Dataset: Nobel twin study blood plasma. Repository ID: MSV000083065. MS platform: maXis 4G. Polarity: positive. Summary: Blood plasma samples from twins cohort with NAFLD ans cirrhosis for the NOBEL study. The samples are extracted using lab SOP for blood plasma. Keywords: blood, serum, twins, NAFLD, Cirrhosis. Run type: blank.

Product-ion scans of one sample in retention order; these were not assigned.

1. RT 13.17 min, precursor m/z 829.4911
strong (>30%): 184.0731 829.4947
medium (5-30%): 125.0008 784.5961 233.1752 185.0792 504.3334 827.3768
weak (<5%): 827.5628 675.9809 825.6530 190.0004 415.1696 463.9216

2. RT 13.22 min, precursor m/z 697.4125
strong (>30%): 697.4142
medium (5-30%): 339.2930 184.0704
weak (<5%): 695.6335 694.4869 312.3074 447.2322 84.0910 191.0035 461.3314 151.1131 297.0952 195.0948 694.4059

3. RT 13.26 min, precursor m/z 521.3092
strong (>30%): 521.3123
medium (5-30%): 299.0602 184.0742 519.2923 167.0569 147.0646 327.9683 187.0139
weak (<5%): 365.1758 316.1468 199.0535 281.0502 225.0449 463.3414

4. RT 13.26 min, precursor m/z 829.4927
strong (>30%): 184.0744 829.4904
medium (5-30%): 185.0762 627.5331 146.9833
weak (<5%): 648.5084 364.1251 315.1822 297.9720 825.5879 231.1397 222.1594 647.4944 186.0757

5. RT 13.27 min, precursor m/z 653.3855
strong (>30%): 653.3873
weak (<5%): 184.0722 271.1553 183.1067 316.1455 197.0726 289.1470 118.0871 541.2831 211.0962 95.0466 183.0587 214.0437 228.0989

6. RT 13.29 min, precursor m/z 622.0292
strong (>30%): 622.0283
medium (5-30%): 540.0060 227.9270 245.9370
weak (<5%): 393.9738 289.9419 475.9943 228.9097 477.9901 267.9390 558.0092 455.9875 232.9235 309.9529

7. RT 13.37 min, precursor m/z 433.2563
strong (>30%): 433.2517
medium (5-30%): 431.3585 167.0735 95.0877 207.1031 137.0599 184.0803 124.9950 168.0061 235.1364 181.0839 221.1269 223.1012 149.0587

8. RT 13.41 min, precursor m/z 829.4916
strong (>30%): 184.0744 829.4917
medium (5-30%): 125.0004 185.0764 649.5171 827.6844 123.0843 86.0947 827.4778 265.1591 808.5772 304.9176 227.0972 401.1720

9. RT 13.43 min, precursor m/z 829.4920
strong (>30%): 184.0741 829.4919
medium (5-30%): 528.3378 146.9808 125.0014 825.6712 826.7061 825.5546 506.3637 238.9581 649.5237 527.3258
weak (<5%): 826.6130 162.9594

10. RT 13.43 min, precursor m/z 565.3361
strong (>30%): 565.3362
medium (5-30%): 282.2754 310.3075
weak (<5%): 562.5406 281.2892 144.0727 563.2731 249.2228 524.4080 248.1686 563.3735 439.2144 563.3911 258.1152

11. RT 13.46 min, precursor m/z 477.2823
strong (>30%): 477.2780
medium (5-30%): 419.2357 137.0622 475.3136 171.0160 209.1150 365.1669 309.1298
weak (<5%): 95.0872 183.0639 363.1696 239.0918 475.4013 278.1714

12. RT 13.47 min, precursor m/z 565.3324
strong (>30%): 565.3353
weak (<5%): 282.2807 479.3423 197.0791 123.1160 419.3971 493.2416 327.3289 243.1195 80.0243 231.8846 563.2434 343.1707 149.1335

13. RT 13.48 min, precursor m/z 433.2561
strong (>30%): 433.2606 167.0720
medium (5-30%): 431.3518 295.1112 379.7737 95.0416 277.1797 431.2554 123.0445 279.1687 398.7291 431.2393 232.9756 149.0222

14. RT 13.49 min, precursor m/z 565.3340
strong (>30%): 565.3387
medium (5-30%): 310.3090 283.2832
weak (<5%): 282.2800 309.3346 183.0628 502.8678 391.1027 405.2508 451.8173 489.5150 84.0544 99.0420 127.9013

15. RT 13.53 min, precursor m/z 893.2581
strong (>30%): 355.0723 285.0099 299.0608 356.0729 371.1024 445.1184 266.9993 223.0639
medium (5-30%): 149.0443 300.0566 429.0858 281.0480 359.0309 167.0537

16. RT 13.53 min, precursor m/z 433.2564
strong (>30%): 433.2549
medium (5-30%): 431.3526 165.0971 189.0024 109.1042 151.0729 193.0894 269.0879 167.0766 189.0991 121.0992 240.0588 243.1441 143.0121

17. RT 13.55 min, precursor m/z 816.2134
strong (>30%): 184.0735 355.0700
medium (5-30%): 299.0629 239.0981 812.6140 285.0091 281.0481 356.0707 185.0778 225.0426 357.0676 300.0640 167.0550 149.0449

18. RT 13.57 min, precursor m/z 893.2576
strong (>30%): 355.0695 299.0612 371.1020 445.1210 356.0746 285.0123 359.0229
medium (5-30%): 223.0669 281.0508 373.1044 429.0923 225.0421 239.0971 207.0299

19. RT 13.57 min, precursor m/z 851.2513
strong (>30%): 808.0002 371.1027 355.0723
medium (5-30%): 184.0744 299.0611 445.1132 223.0641 266.9997 372.1008 281.0476 373.1000 285.0128 809.0003 356.0703

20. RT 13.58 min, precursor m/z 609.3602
strong (>30%): 609.3599
medium (5-30%): 184.0723
weak (<5%): 560.0895 205.1178 607.4619 179.1008 607.3068 506.3597 563.5497 199.0610 283.2673 164.8510 191.1840 340.3580

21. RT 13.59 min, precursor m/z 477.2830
strong (>30%): 477.2822
medium (5-30%): 475.4036 137.0554 123.0403 379.2655 457.3909 109.1058 419.2317 101.0590 171.0115 356.2495 138.9106 83.0851 167.9881

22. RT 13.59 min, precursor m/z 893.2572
strong (>30%): 355.0695 299.0652 371.1059 167.0564 359.0294 149.0448 225.0444 285.0104 429.0908 223.0658
medium (5-30%): 356.0717 890.4945 891.5454 503.1191

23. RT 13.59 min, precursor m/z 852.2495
strong (>30%): 807.9987
medium (5-30%): 184.0738 809.0038 299.0632 675.9758 355.0718 445.1234 356.0703 371.1042 207.0341 268.9733 848.6633 300.0622 446.1222

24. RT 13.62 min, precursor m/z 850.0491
strong (>30%): 807.9997 184.0738
medium (5-30%): 809.0042 245.9348 227.9204 850.0476 236.9601 246.9190 175.9814 247.9347 445.1261 254.9735 446.1212 248.9193

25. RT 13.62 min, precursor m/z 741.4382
strong (>30%): 184.0737 741.4392
medium (5-30%): 124.9977 86.0965 185.0764
weak (<5%): 149.0451 95.0911 739.3931 259.0199 271.1413 507.2272 208.0250 670.3403 207.0357

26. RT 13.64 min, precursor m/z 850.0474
strong (>30%): 808.0010 184.0739
medium (5-30%): 808.9990 850.0439 185.0764 675.9783 359.0344 563.9752 86.0982 543.9604
weak (<5%): 299.0642 371.1006 227.9263 225.0443

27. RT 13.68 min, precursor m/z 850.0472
strong (>30%): 808.0015
medium (5-30%): 184.0741 809.0048 850.0514 246.9230 371.1002 86.0974 248.9141 266.9998 429.0929 563.9698 675.9925
weak (<5%): 678.8696 585.5501

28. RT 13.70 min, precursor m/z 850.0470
strong (>30%): 808.0027
medium (5-30%): 809.0053 184.0724 850.0481 125.0008 543.9673 245.9418 228.9129 675.9808 337.9502
weak (<5%): 86.0970 355.0812 227.9292 83.0886

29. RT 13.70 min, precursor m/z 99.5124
strong (>30%): 97.0110 88.0035
medium (5-30%): 79.0005 98.0076

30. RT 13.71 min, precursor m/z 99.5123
strong (>30%): 97.0090 88.0050 98.0072
medium (5-30%): 78.9983
